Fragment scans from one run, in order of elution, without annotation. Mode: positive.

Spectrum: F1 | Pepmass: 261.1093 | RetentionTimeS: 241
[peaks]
[200.006]=98.01
[200.208]=76.47
[207.130]=100.00
[209.167]=82.34
[217.105]=37.24
[239.051]=70.55
[243.163]=70.55
[243.186]=50.95
[245.160]=86.27

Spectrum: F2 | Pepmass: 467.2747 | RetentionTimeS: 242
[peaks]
[121.042]=23.69
[167.042]=12.37
[233.168]=12.89
[249.150]=11.85
[251.119]=21.78
[252.118]=11.85
[257.209]=12.02
[285.048]=11.85
[291.160]=16.20
[293.111]=13.42
[357.094]=12.02
[449.281]=20.73
[465.245]=14.64
[467.272]=100.00

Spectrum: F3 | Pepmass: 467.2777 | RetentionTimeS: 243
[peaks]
[90.057]=18.69
[124.046]=22.90
[139.102]=21.58
[151.083]=18.95
[195.113]=18.95
[234.125]=21.06
[247.200]=18.42
[267.146]=18.69
[305.152]=18.95
[410.295]=18.95
[429.293]=18.95
[449.258]=36.06
[465.276]=34.47
[467.277]=100.00

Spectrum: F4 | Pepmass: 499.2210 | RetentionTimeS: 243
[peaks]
[131.069]=8.10
[133.084]=16.20
[179.124]=5.01
[199.093]=7.14
[229.164]=6.75
[234.053]=5.88
[261.103]=100.00
[262.108]=18.03
[271.106]=11.57
[299.091]=6.85
[364.131]=6.46
[461.217]=6.37
[496.315]=5.69
[496.848]=5.21

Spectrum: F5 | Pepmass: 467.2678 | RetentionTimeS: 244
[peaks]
[145.105]=8.83
[177.116]=8.13
[191.183]=7.55
[193.139]=8.13
[251.133]=24.62
[252.156]=10.22
[263.210]=10.22
[293.141]=9.87
[351.183]=10.57
[413.260]=8.48
[449.258]=16.15
[451.197]=7.67
[465.242]=17.54
[467.274]=100.00

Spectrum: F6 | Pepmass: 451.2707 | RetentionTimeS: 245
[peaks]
[103.039]=72.71
[137.090]=72.71
[152.104]=68.14
[177.112]=86.33
[207.127]=82.92
[225.072]=76.13
[233.118]=89.75
[251.132]=100.00
[251.176]=86.33
[265.145]=73.87
[317.186]=98.85
[328.147]=76.13
[337.100]=79.55
[393.243]=87.49

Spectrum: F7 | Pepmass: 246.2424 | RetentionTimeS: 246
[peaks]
[117.058]=100.00
[118.059]=89.69
[213.019]=55.86
[227.070]=32.33
[229.152]=76.44

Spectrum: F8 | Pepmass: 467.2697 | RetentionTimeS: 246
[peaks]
[121.034]=23.88
[124.084]=30.00
[130.037]=21.62
[137.107]=24.19
[167.093]=24.19
[179.112]=32.59
[189.115]=25.81
[217.115]=23.88
[221.131]=28.39
[285.101]=21.29
[351.170]=21.29
[465.236]=32.59
[465.268]=45.48
[467.266]=100.00

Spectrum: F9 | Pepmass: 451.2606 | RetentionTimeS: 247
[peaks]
[121.041]=58.98
[177.124]=96.99
[183.091]=75.00
[217.087]=63.02
[225.113]=67.01
[251.121]=100.00
[293.131]=98.03
[309.162]=72.98
[316.141]=72.98
[323.116]=83.98
[373.234]=67.01
[388.291]=60.01
[393.221]=63.02
[449.240]=96.01

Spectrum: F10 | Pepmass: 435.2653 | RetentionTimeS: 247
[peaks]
[166.072]=14.83
[166.119]=15.66
[183.071]=21.42
[187.076]=16.21
[207.151]=18.68
[209.096]=21.70
[259.133]=28.86
[261.114]=37.35
[273.185]=23.62
[275.121]=17.86
[349.031]=17.31
[399.205]=17.03
[418.211]=19.78
[435.261]=100.00

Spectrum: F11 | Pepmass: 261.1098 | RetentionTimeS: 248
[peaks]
[107.074]=1.22
[122.086]=1.32
[139.081]=0.88
[143.104]=0.81
[161.085]=0.55
[183.141]=1.03
[200.201]=1.37
[203.096]=0.55
[214.212]=5.53
[243.224]=1.08
[261.107]=100.00

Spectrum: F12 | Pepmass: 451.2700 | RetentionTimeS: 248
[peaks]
[124.095]=21.96
[205.146]=19.36
[207.057]=15.89
[251.129]=25.73
[254.150]=16.19
[297.072]=21.96
[309.200]=17.05
[335.201]=15.32
[374.079]=16.19
[377.229]=20.23
[388.054]=23.41
[432.252]=18.79
[449.257]=34.11
[451.270]=100.00

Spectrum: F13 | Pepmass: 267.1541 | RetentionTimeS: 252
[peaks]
[105.058]=46.24
[107.091]=51.88
[124.115]=45.30
[126.058]=73.57
[133.082]=50.00
[183.068]=100.00
[207.120]=47.18
[220.098]=41.50
[247.128]=31.13
[249.120]=46.24

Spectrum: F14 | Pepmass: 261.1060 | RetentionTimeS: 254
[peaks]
[200.201]=10.73
[206.125]=16.21
[243.160]=11.65
[245.173]=12.56
[261.109]=100.00

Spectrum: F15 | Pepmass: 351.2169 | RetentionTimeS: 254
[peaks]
[173.112]=37.62
[207.133]=36.08
[214.203]=33.50
[223.023]=38.67
[235.144]=34.55
[243.156]=29.91
[270.184]=35.06
[291.238]=29.37
[307.173]=36.60
[329.329]=29.37
[333.218]=31.96
[345.137]=35.57
[349.276]=34.55
[351.212]=100.00

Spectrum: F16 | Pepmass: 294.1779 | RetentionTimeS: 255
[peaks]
[101.064]=29.27
[105.073]=24.00
[121.087]=21.37
[123.082]=27.95
[151.088]=21.05
[155.973]=20.39
[178.093]=19.73
[215.118]=19.73
[233.104]=20.73
[233.139]=58.86
[236.152]=25.00
[249.082]=25.65
[278.223]=23.02
[294.181]=100.00

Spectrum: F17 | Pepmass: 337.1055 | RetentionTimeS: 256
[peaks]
[165.126]=3.68
[167.108]=4.62
[180.136]=3.54
[184.066]=3.83
[201.140]=4.84
[215.060]=3.68
[252.095]=3.54
[283.177]=5.35
[318.258]=3.54
[319.201]=10.05
[335.116]=3.76
[335.186]=5.64
[335.236]=5.56
[337.107]=100.00

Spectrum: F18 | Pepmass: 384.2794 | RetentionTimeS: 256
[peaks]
[99.080]=52.82
[135.082]=87.71
[144.100]=66.04
[157.099]=65.11
[163.125]=59.43
[223.169]=100.00
[247.130]=56.61
[257.114]=93.35
[264.189]=58.50
[272.062]=72.64
[284.165]=54.71
[323.251]=65.11
[369.196]=62.25
[382.287]=65.11

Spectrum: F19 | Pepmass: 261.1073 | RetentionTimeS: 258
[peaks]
[95.091]=68.73
[115.042]=59.99
[175.122]=87.51
[203.133]=57.49
[219.025]=63.73
[227.147]=100.00
[232.982]=50.00

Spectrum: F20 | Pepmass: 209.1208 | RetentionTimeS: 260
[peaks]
[149.139]=48.52
[163.074]=29.70
[167.985]=54.36
[177.045]=39.11
[191.135]=40.57
[209.122]=100.00

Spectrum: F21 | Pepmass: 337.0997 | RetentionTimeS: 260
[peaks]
[123.089]=5.83
[133.095]=5.53
[149.097]=6.24
[191.119]=8.35
[247.173]=6.04
[263.036]=6.84
[277.176]=4.93
[279.099]=4.93
[301.207]=5.43
[318.218]=5.83
[321.074]=6.04
[335.201]=14.09
[335.246]=6.64
[337.099]=100.00

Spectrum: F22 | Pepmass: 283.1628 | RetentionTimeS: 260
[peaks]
[97.101]=20.47
[107.049]=100.00
[108.058]=14.22
[109.105]=13.79
[133.063]=11.64
[137.065]=18.32
[169.111]=14.87
[189.121]=12.93
[203.131]=13.79
[223.118]=22.19
[228.199]=11.42
[243.238]=13.57
[264.187]=18.10
[281.127]=12.07

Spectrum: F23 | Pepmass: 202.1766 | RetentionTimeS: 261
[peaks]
[90.045]=29.14
[156.148]=34.18
[165.119]=29.14
[171.104]=24.63
[174.179]=41.72
[183.116]=20.11
[183.142]=100.00
[184.158]=32.67
[189.117]=65.82

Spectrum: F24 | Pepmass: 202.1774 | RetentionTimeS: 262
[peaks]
[81.067]=20.91
[95.080]=20.30
[147.115]=27.27
[155.150]=16.97
[157.086]=15.45
[165.123]=14.84
[169.122]=16.37
[171.097]=21.81
[174.188]=24.55
[183.132]=63.62
[184.141]=20.61
[185.137]=15.15
[189.102]=28.49
[202.181]=100.00

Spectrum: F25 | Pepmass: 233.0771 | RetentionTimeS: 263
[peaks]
[173.076]=12.47
[191.069]=5.54
[233.073]=100.00

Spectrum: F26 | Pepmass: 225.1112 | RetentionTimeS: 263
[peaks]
[97.087]=6.92
[125.094]=6.92
[138.974]=7.90
[139.115]=10.62
[143.106]=6.42
[151.109]=4.07
[159.972]=10.00
[178.070]=5.80
[189.121]=4.57
[209.145]=3.46
[209.164]=6.92
[209.201]=5.43
[221.156]=1.61
[225.112]=100.00

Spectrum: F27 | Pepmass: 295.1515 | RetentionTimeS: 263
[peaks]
[123.031]=27.60
[136.115]=36.80
[149.125]=30.07
[153.078]=38.05
[181.160]=30.67
[183.033]=32.51
[186.134]=26.38
[203.139]=36.20
[230.152]=46.02
[233.155]=48.47
[241.211]=25.77
[277.214]=100.00
[293.170]=44.78
[293.218]=32.51

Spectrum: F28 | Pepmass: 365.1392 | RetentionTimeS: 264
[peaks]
[120.084]=11.18
[135.126]=9.87
[159.965]=8.55
[167.071]=12.01
[168.030]=11.02
[177.093]=10.53
[179.110]=11.84
[195.129]=9.70
[227.137]=9.21
[273.183]=8.88
[328.240]=9.21
[363.212]=27.29
[363.251]=14.31
[365.138]=100.00

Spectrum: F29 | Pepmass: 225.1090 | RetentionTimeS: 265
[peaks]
[109.100]=22.79
[139.040]=14.89
[141.957]=19.75
[146.860]=17.32
[149.100]=16.42
[167.069]=17.93
[209.149]=15.20
[223.093]=18.54
[225.112]=100.00

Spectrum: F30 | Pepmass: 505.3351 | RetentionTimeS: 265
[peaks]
[89.060]=60.40
[144.071]=61.33
[177.108]=60.40
[178.054]=58.50
[191.075]=82.10
[207.143]=58.50
[267.156]=94.33
[290.202]=59.43
[333.113]=58.50
[395.202]=69.83
[451.170]=69.83
[503.270]=61.33
[503.318]=70.77
[503.358]=100.00

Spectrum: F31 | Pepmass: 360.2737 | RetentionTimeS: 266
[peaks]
[100.043]=12.16
[101.098]=10.96
[147.130]=11.47
[163.069]=22.27
[163.108]=14.38
[181.158]=8.56
[204.123]=8.73
[222.105]=8.56
[225.165]=17.81
[253.089]=9.59
[265.112]=12.84
[297.180]=9.25
[327.208]=11.82
[360.277]=100.00

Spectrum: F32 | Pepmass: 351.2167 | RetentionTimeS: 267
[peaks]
[165.027]=40.01
[173.098]=40.78
[173.135]=33.07
[211.141]=30.00
[215.146]=53.83
[227.089]=39.22
[288.208]=43.85
[295.153]=46.17
[306.136]=35.39
[311.166]=43.85
[314.193]=40.78
[334.180]=40.01
[334.238]=47.70
[349.207]=100.00

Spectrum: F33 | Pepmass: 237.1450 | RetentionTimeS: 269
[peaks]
[143.100]=2.79
[152.954]=8.12
[175.100]=10.66
[192.103]=13.45
[221.111]=15.48
[237.144]=100.00

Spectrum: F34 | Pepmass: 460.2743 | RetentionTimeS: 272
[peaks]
[87.082]=32.89
[99.044]=39.92
[114.091]=30.27
[129.053]=39.92
[153.089]=22.36
[226.213]=38.60
[263.124]=28.96
[277.203]=21.50
[288.170]=31.57
[301.091]=23.24
[321.133]=23.24
[424.288]=21.50
[458.315]=27.64
[460.277]=100.00

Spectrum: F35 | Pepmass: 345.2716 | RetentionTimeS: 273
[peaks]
[163.074]=9.57
[226.213]=100.00
[227.216]=15.69
[345.270]=77.44

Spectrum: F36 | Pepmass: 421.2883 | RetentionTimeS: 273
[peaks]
[109.105]=11.05
[161.101]=11.22
[185.117]=10.53
[233.110]=9.84
[242.240]=9.84
[250.061]=10.71
[253.214]=10.53
[282.199]=10.02
[289.160]=9.50
[307.193]=11.05
[362.250]=8.98
[391.178]=10.36
[419.284]=22.45
[421.290]=100.00

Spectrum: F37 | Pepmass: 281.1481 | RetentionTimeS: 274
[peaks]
[81.066]=53.65
[107.046]=39.15
[134.067]=86.23
[155.144]=47.11
[169.109]=59.42
[171.128]=47.11
[187.113]=100.00
[188.108]=53.65
[199.074]=68.12
[211.092]=79.00
[234.129]=41.31
[263.250]=50.73
[265.177]=41.31
[279.174]=43.50

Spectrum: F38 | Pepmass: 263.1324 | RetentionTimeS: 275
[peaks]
[95.050]=19.14
[125.061]=20.68
[142.008]=23.46
[186.154]=20.68
[203.108]=12.66
[222.148]=6.79
[222.923]=5.55
[245.132]=16.66
[245.173]=12.35
[247.132]=22.84
[263.128]=100.00

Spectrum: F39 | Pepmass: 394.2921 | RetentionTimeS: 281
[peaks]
[107.089]=20.97
[135.110]=22.41
[141.046]=19.25
[191.115]=15.81
[207.097]=17.81
[209.163]=18.10
[210.113]=20.40
[237.157]=18.68
[293.193]=16.96
[311.221]=17.81
[349.021]=17.24
[369.190]=17.53
[377.265]=31.88
[394.290]=100.00

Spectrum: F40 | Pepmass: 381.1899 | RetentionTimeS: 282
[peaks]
[147.072]=8.95
[161.130]=32.32
[183.104]=6.22
[209.118]=6.99
[228.060]=6.44
[237.155]=7.31
[243.211]=7.53
[261.142]=11.79
[279.236]=8.73
[321.173]=31.67
[339.166]=9.94
[376.281]=6.44
[379.185]=7.75
[381.191]=100.00

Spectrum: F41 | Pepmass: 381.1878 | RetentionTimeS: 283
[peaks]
[111.084]=13.49
[127.111]=11.04
[161.105]=7.76
[235.078]=8.31
[248.187]=7.35
[291.193]=8.04
[295.142]=9.81
[321.160]=11.72
[339.043]=7.35
[340.147]=7.35
[361.245]=9.94
[365.204]=7.76
[379.168]=9.81
[381.185]=100.00

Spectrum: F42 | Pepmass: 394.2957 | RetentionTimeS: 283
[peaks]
[91.057]=30.93
[104.070]=100.00
[115.073]=24.83
[124.078]=32.08
[127.110]=27.11
[203.120]=31.32
[214.137]=26.35
[262.003]=25.96
[276.183]=22.52
[305.190]=25.20
[357.194]=28.26
[359.267]=22.91
[368.270]=25.20
[375.187]=23.68

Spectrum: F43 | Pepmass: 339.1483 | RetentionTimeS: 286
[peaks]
[85.102]=15.19
[97.096]=5.94
[99.009]=20.02
[101.024]=7.29
[180.980]=57.76
[198.991]=100.00
[199.033]=6.62
[200.000]=12.89
[208.109]=10.43
[216.995]=8.82
[237.110]=5.94
[247.226]=6.45
[278.200]=6.36
[337.142]=8.06

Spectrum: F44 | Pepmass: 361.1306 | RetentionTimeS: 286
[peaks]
[127.075]=14.47
[163.077]=31.27
[183.100]=14.99
[202.963]=100.00
[203.144]=17.83
[221.988]=13.44
[239.160]=15.25
[263.161]=26.37
[277.127]=15.50
[315.125]=13.70
[341.231]=15.50
[359.184]=19.64
[359.231]=16.54
[361.128]=31.52

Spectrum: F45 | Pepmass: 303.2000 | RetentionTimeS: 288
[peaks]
[104.070]=11.67
[240.231]=100.00
[241.237]=28.91
[285.191]=34.52
[286.192]=5.34
[301.281]=37.65
[303.196]=5.89

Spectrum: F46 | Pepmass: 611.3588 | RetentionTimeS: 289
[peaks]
[133.084]=8.41
[142.081]=6.57
[195.120]=5.85
[299.167]=35.57
[300.175]=8.65
[317.175]=100.00
[318.174]=24.52
[319.132]=6.41
[319.175]=7.45
[354.173]=5.37
[358.202]=5.93
[361.211]=5.61
[364.693]=5.37
[608.356]=5.37

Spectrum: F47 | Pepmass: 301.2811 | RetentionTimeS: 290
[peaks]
[135.099]=5.44
[183.170]=6.93
[198.138]=4.56
[221.124]=4.37
[239.164]=4.37
[240.229]=100.00
[241.229]=15.37
[285.164]=4.31
[301.283]=99.80

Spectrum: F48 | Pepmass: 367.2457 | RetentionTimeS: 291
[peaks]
[158.080]=9.10
[239.082]=6.73
[271.917]=6.54
[287.114]=5.50
[293.111]=5.50
[299.194]=5.97
[303.127]=5.21
[303.197]=5.59
[329.015]=6.73
[348.235]=5.97
[365.135]=11.57
[365.219]=6.92
[365.254]=9.77
[367.241]=100.00

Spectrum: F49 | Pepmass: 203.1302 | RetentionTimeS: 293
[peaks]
[96.090]=64.87
[115.018]=22.98
[125.033]=79.75
[153.087]=97.31
[156.111]=91.93
[164.981]=70.29
[173.100]=91.93
[185.126]=56.76
[187.090]=67.56
[189.114]=100.00

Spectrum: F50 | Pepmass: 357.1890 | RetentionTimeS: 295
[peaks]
[93.070]=10.54
[97.062]=6.41
[159.075]=7.41
[167.151]=11.25
[181.114]=7.55
[235.077]=9.69
[241.017]=7.26
[245.142]=8.54
[254.247]=45.73
[255.245]=15.10
[297.095]=7.12
[299.151]=6.41
[351.150]=8.54
[357.192]=100.00

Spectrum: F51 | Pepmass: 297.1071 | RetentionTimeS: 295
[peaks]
[97.104]=14.22
[113.080]=18.44
[121.100]=11.78
[135.119]=18.23
[141.097]=18.01
[151.144]=12.67
[237.197]=12.89
[239.236]=18.66
[240.205]=13.33
[240.227]=17.11
[251.157]=12.22
[255.170]=18.23
[261.209]=12.00
[280.269]=100.00

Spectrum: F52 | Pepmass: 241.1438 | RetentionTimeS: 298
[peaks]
[87.082]=100.00
[97.068]=20.78
[109.067]=46.31
[127.071]=34.64
[149.122]=25.98
[153.132]=17.32
[181.124]=51.07
[182.119]=37.67
[195.176]=17.75
[205.117]=22.08
[212.209]=23.80
[213.128]=31.59
[227.129]=23.38

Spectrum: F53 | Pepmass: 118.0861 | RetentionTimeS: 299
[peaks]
[117.104]=16.38
[118.085]=100.00
[118.183]=4.16

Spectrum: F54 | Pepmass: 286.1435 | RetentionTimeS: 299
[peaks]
[112.083]=4.13
[135.043]=18.76
[143.085]=4.71
[171.050]=11.48
[196.173]=4.06
[201.061]=100.00
[202.061]=11.22
[240.239]=12.58
[241.237]=7.74
[258.151]=4.19
[284.129]=4.64

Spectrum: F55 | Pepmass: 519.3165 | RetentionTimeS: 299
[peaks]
[139.112]=9.19
[166.959]=12.98
[191.087]=9.19
[258.179]=10.68
[262.184]=10.68
[279.150]=10.27
[285.122]=9.19
[297.110]=13.24
[321.935]=11.49
[461.294]=10.54
[502.317]=11.35
[517.270]=14.87
[517.309]=10.54
[519.322]=100.00

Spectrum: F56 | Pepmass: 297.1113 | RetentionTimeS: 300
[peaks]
[98.105]=28.64
[167.104]=29.08
[193.116]=22.46
[217.124]=31.27
[225.114]=30.83
[239.157]=21.58
[239.232]=35.25
[257.032]=20.26
[257.246]=55.08
[273.042]=32.59
[278.223]=21.14
[280.203]=21.14
[295.150]=33.47
[297.112]=100.00

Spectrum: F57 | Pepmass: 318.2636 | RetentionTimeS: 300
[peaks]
[100.999]=12.28
[104.071]=100.00
[107.075]=9.13
[115.118]=15.90
[122.084]=18.58
[141.130]=9.76
[157.094]=11.02
[195.220]=10.39
[213.054]=9.29
[214.133]=9.76
[241.195]=9.45
[273.124]=10.71
[280.274]=16.22
[301.246]=13.38

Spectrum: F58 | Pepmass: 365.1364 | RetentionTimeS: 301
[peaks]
[149.027]=17.44
[170.079]=13.81
[208.155]=20.06
[227.181]=17.97
[238.157]=14.32
[243.168]=14.59
[280.201]=11.46
[284.168]=13.81
[307.165]=13.54
[331.248]=16.93
[348.283]=15.88
[349.189]=16.66
[363.215]=53.91
[365.141]=100.00

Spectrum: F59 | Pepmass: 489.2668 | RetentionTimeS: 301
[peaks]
[125.089]=12.26
[133.094]=17.54
[227.123]=12.83
[249.123]=13.96
[251.160]=16.04
[277.089]=10.75
[278.166]=11.51
[334.201]=10.57
[351.265]=11.51
[455.117]=13.21
[471.353]=10.57
[473.325]=10.57
[487.304]=11.13
[489.269]=100.00

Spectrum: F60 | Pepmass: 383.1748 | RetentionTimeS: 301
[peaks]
[143.032]=19.25
[145.047]=14.00
[225.005]=100.00
[226.009]=7.01
[243.016]=27.29

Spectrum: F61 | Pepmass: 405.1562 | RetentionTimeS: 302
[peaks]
[95.094]=12.34
[109.101]=12.34
[148.014]=11.60
[215.161]=16.03
[218.117]=11.42
[225.181]=20.45
[238.191]=12.71
[243.136]=17.13
[266.211]=11.60
[269.216]=14.55
[307.184]=70.70
[308.192]=16.03
[403.280]=20.63
[405.152]=100.00

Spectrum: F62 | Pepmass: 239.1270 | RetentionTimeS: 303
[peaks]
[97.064]=21.17
[97.100]=20.86
[110.107]=20.86
[151.069]=22.08
[163.144]=15.95
[164.080]=16.87
[179.128]=12.27
[180.122]=26.68
[193.123]=41.72
[205.150]=13.50
[223.111]=12.27
[239.123]=100.00

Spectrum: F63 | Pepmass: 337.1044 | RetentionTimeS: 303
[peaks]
[86.072]=4.17
[171.113]=3.56
[197.079]=3.29
[217.075]=5.95
[237.155]=5.55
[259.178]=3.56
[279.203]=3.97
[305.178]=4.72
[313.199]=3.90
[313.882]=3.56
[335.180]=5.68
[335.220]=12.60
[335.300]=13.68
[337.108]=100.00

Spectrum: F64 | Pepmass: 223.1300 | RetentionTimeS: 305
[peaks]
[95.083]=9.70
[99.043]=15.25
[111.080]=14.09
[127.110]=11.78
[141.957]=10.16
[159.970]=11.78
[173.081]=10.85
[181.108]=17.09
[187.150]=12.93
[223.132]=100.00

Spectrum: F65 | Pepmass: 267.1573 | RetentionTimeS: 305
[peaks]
[141.129]=6.49
[173.128]=1.04
[181.122]=8.22
[199.029]=3.55
[227.190]=4.24
[230.136]=5.10
[249.143]=4.32
[251.164]=3.89
[267.155]=100.00

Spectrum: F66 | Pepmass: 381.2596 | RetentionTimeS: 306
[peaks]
[91.054]=67.29
[95.054]=64.52
[156.107]=46.75
[167.066]=65.42
[191.140]=64.52
[194.116]=52.35
[195.108]=60.75
[287.200]=60.75
[321.170]=45.78
[322.276]=55.15
[362.276]=49.55
[379.167]=100.00
[379.242]=68.25
[379.264]=52.35

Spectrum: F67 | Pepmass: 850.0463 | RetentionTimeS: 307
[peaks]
[236.962]=6.14
[248.916]=4.43
[299.919]=4.59
[339.942]=6.36
[543.955]=4.59
[563.974]=6.36
[583.987]=4.59
[635.977]=4.59
[675.982]=17.47
[808.002]=100.00
[808.993]=12.39
[809.009]=13.15
[809.997]=8.07
[850.042]=23.29

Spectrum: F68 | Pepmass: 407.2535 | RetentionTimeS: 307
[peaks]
[110.073]=23.40
[111.075]=20.37
[159.067]=29.44
[175.157]=21.51
[215.181]=19.62
[227.187]=23.78
[236.183]=29.44
[263.127]=19.25
[288.158]=22.27
[299.184]=26.78
[370.266]=27.93
[389.250]=47.17
[405.184]=19.62
[407.254]=100.00

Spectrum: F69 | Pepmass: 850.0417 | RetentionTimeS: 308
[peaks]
[127.076]=4.48
[216.950]=4.32
[227.930]=7.17
[236.960]=8.25
[320.915]=5.23
[451.944]=7.34
[543.986]=4.21
[563.966]=11.54
[655.977]=5.34
[675.984]=9.55
[807.992]=100.00
[808.988]=20.92
[848.452]=5.29
[850.040]=47.41

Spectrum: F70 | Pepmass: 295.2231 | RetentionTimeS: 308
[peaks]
[99.042]=56.30
[125.094]=56.30
[171.100]=76.73
[177.130]=100.00
[193.119]=48.55
[195.168]=66.05
[199.139]=59.26
[215.166]=57.28
[221.126]=50.49
[230.103]=49.53
[237.137]=67.96
[237.214]=56.30
[239.140]=94.19
[276.274]=60.19

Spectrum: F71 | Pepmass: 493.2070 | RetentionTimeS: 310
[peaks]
[107.082]=4.19
[125.096]=4.53
[313.230]=35.96
[314.238]=6.38
[367.234]=4.22
[368.254]=4.02
[395.238]=100.00
[396.234]=17.57
[397.238]=7.13
[413.245]=15.03
[414.251]=4.66
[493.201]=79.44

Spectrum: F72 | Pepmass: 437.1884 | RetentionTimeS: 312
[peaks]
[109.049]=45.21
[121.097]=45.90
[123.087]=58.92
[125.106]=79.46
[139.159]=46.57
[183.103]=69.88
[223.145]=46.57
[239.171]=56.84
[279.096]=54.79
[289.199]=41.08
[303.089]=55.48
[303.122]=100.00
[417.275]=48.61
[435.281]=100.00

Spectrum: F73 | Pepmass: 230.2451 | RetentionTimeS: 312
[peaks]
[85.101]=9.95
[103.075]=9.00
[105.033]=4.71
[109.100]=8.33
[129.944]=8.33
[184.204]=4.84
[185.121]=6.05
[202.212]=7.53
[203.126]=15.86
[212.239]=9.95
[213.243]=8.60
[230.246]=100.00

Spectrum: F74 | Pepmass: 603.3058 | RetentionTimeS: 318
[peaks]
[89.062]=21.96
[133.083]=18.68
[143.033]=39.11
[145.046]=16.99
[206.997]=22.07
[225.004]=100.00
[229.213]=44.60
[273.244]=30.54
[283.177]=17.72
[357.091]=44.82
[423.336]=46.85
[424.334]=18.15
[463.152]=45.92
[603.311]=69.19

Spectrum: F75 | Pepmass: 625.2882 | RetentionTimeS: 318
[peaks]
[333.969]=4.62
[387.194]=4.75
[445.328]=100.00
[446.284]=7.68
[446.330]=26.96
[499.322]=8.19
[499.345]=6.65
[527.337]=94.16
[528.336]=29.40
[529.335]=7.39
[545.352]=15.20
[546.345]=6.34
[622.048]=48.33
[623.057]=19.51

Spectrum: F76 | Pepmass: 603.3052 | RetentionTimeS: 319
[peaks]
[133.087]=47.51
[143.032]=62.55
[145.049]=31.15
[177.113]=37.04
[206.998]=31.54
[225.009]=100.00
[229.209]=69.38
[273.252]=35.42
[274.244]=27.39
[313.064]=35.69
[357.085]=58.25
[423.330]=63.77
[463.158]=43.21
[603.305]=89.55

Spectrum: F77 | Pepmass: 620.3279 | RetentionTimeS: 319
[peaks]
[143.036]=31.85
[199.148]=95.31
[225.009]=98.19
[229.211]=30.29
[245.934]=34.53
[260.182]=28.73
[269.937]=55.22
[273.244]=41.86
[289.945]=31.18
[423.324]=28.95
[477.998]=35.40
[540.004]=74.82
[558.019]=49.00
[603.300]=100.00

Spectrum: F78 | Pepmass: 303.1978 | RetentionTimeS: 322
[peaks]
[107.071]=18.82
[119.087]=16.66
[137.137]=17.47
[153.091]=19.90
[179.143]=15.59
[211.116]=31.18
[211.210]=18.01
[227.176]=15.86
[243.192]=12.63
[271.169]=100.00
[272.167]=11.83
[283.021]=11.29
[301.218]=25.27
[303.197]=63.96

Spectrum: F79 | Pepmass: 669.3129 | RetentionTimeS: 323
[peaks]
[153.091]=10.62
[159.120]=9.07
[162.110]=11.62
[254.995]=11.51
[332.273]=15.26
[351.144]=9.52
[471.324]=18.37
[489.334]=77.79
[490.339]=26.67
[491.344]=21.46
[569.418]=10.29
[571.341]=100.00
[572.341]=15.26
[589.357]=30.52

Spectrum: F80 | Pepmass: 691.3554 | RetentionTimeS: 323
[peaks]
[133.084]=12.81
[143.033]=15.78
[177.111]=15.84
[206.994]=29.86
[225.007]=100.00
[229.215]=51.61
[273.241]=30.74
[313.056]=31.25
[357.085]=45.73
[511.384]=44.02
[512.381]=19.76
[551.197]=31.69
[647.301]=18.19
[691.353]=63.67

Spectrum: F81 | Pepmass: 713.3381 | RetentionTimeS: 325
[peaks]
[261.218]=3.43
[328.206]=3.23
[393.209]=3.87
[533.367]=68.99
[534.370]=30.10
[535.377]=5.39
[615.366]=76.66
[616.372]=17.85
[617.365]=6.51
[631.366]=4.11
[633.386]=25.12
[634.391]=7.67
[710.366]=4.15
[713.337]=100.00

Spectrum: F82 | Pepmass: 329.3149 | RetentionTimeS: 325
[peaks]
[149.065]=9.69
[268.266]=100.00
[269.266]=20.43
[270.272]=4.40
[295.230]=4.89
[313.218]=6.70

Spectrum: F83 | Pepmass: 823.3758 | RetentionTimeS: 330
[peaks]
[145.050]=6.14
[225.010]=5.90
[621.425]=14.40
[675.432]=34.74
[676.426]=10.03
[677.434]=4.86
[703.436]=6.63
[704.432]=7.39
[705.433]=5.73
[779.384]=56.49
[780.398]=19.75
[781.412]=8.33
[802.389]=8.44
[823.385]=100.00

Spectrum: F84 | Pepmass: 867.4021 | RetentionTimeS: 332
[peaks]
[225.004]=6.74
[401.112]=4.88
[665.437]=13.27
[666.433]=9.74
[667.452]=6.30
[719.451]=36.91
[720.456]=17.41
[748.452]=9.20
[749.456]=8.36
[823.410]=90.19
[824.411]=37.18
[825.397]=9.77
[847.425]=13.88
[867.397]=100.00

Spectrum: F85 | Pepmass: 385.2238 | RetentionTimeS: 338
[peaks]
[89.061]=4.25
[133.085]=8.12
[151.096]=32.79
[199.205]=3.93
[305.267]=91.65
[306.269]=15.86
[385.219]=100.00

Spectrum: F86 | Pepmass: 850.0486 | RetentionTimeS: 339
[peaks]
[328.961]=7.44
[346.302]=5.13
[371.280]=8.57
[451.232]=5.18
[473.215]=4.79
[543.956]=7.84
[563.955]=5.30
[655.981]=7.04
[675.978]=9.02
[695.968]=5.47
[808.006]=100.00
[808.999]=14.66
[810.001]=4.62
[850.052]=27.12

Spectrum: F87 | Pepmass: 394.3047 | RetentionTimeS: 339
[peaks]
[107.046]=37.15
[110.080]=61.42
[133.088]=57.13
[149.087]=35.71
[156.071]=100.00
[174.094]=34.27
[199.162]=58.54
[200.176]=37.85
[225.111]=60.71
[267.213]=50.71
[357.244]=35.71
[377.282]=38.58
[378.118]=49.29
[392.259]=42.13

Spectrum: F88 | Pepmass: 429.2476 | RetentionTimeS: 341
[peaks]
[195.123]=18.38
[349.293]=100.00
[350.295]=23.03
[429.243]=19.87

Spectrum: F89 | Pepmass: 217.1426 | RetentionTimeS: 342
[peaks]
[107.085]=46.57
[124.116]=33.58
[203.119]=29.00
[217.146]=100.00

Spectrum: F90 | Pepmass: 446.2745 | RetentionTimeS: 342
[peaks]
[133.084]=8.86
[177.109]=4.68
[195.114]=5.23
[349.294]=100.00
[350.294]=18.46
[366.317]=18.46

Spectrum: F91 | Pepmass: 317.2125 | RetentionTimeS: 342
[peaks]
[149.071]=53.37
[149.101]=28.15
[171.115]=22.69
[173.126]=25.63
[181.160]=24.37
[187.113]=25.63
[223.072]=28.15
[253.213]=30.25
[271.117]=24.37
[271.176]=100.00
[272.185]=31.10
[279.234]=29.83
[315.167]=37.40
[315.298]=24.79

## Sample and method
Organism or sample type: Homo sapiens
Acquired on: maXis
Preparation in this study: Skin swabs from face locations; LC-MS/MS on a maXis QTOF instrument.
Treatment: Colgate facial cleanser
Time: day 1, 8 hours after first use
Material: facial skin swab
Dataset: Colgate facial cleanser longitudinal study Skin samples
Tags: Facial cleanser, skin, temporal
Accession: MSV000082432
